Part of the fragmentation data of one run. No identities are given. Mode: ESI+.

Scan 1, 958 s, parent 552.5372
(205.030,125); (213.939,135); (228.959,999); (230.017,242); (240.949,175); (241.939,187); (255.948,880); (256.960,587); (257.958,302); (298.139,114); (465.016,107); (522.300,117); (534.447,124); (535.276,155)

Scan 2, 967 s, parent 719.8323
(308.991,344); (359.803,314); (405.131,264); (444.366,433); (497.232,316); (525.241,274); (600.293,274); (671.340,641); (672.372,999); (673.291,868); (674.357,305); (684.426,361); (685.272,272); (700.451,315)

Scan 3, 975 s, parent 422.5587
(134.060,209); (148.058,100); (322.104,78); (336.109,999); (337.110,309); (338.156,41); (350.146,117); (351.128,75)

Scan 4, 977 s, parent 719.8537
(228.984,319); (461.100,473); (504.147,458); (523.071,299); (564.389,283); (599.382,466); (657.495,385); (672.418,999); (673.360,917); (699.438,443); (700.335,269); (700.579,432); (701.468,659); (702.582,410)

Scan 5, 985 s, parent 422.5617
(134.096,88); (148.022,78); (322.157,90); (336.125,999); (337.131,302); (350.137,102); (351.118,59)

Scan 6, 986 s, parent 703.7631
(309.086,258); (349.979,753); (418.949,359); (420.023,247); (463.107,224); (503.144,345); (569.323,703); (643.517,318); (656.389,278); (669.272,240); (683.214,283); (684.440,553); (685.387,497); (701.424,999)

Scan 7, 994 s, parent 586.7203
(474.183,826); (475.148,359); (530.273,999); (531.254,255)

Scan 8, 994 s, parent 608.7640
(260.021,238); (268.990,465); (354.887,957); (390.959,999); (503.209,533); (538.928,267); (542.241,565); (547.334,324); (551.273,410); (553.018,80); (562.897,334); (589.584,95); (591.084,197); (591.340,272)

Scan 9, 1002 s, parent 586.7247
(371.063,58); (474.174,751); (475.166,277); (530.255,999); (531.237,259)

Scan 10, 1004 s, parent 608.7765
(268.735,397); (325.016,249); (327.991,286); (354.859,427); (421.053,222); (440.397,220); (496.116,239); (507.237,285); (551.183,694); (552.135,235); (588.268,252); (590.390,412); (591.267,536); (606.407,999)

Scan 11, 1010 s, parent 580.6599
(284.184,142); (296.221,999); (297.233,201); (314.231,226); (315.221,41); (560.490,67); (562.564,996); (563.522,451)

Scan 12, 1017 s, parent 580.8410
(284.191,135); (296.226,900); (297.215,218); (314.209,209); (315.196,44); (562.535,999); (563.507,482)

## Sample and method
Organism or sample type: Fungi
Mass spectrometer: amaZon X
Preparation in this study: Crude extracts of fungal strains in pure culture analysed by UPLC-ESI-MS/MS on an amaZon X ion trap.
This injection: material: crude extract of pure fungal culture; setting: root endosphere isolate; method: UPLC-ESI-MS/MS, amaZon X
Title: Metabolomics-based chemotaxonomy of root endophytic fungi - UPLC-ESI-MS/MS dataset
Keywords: Endophytes, Fungi
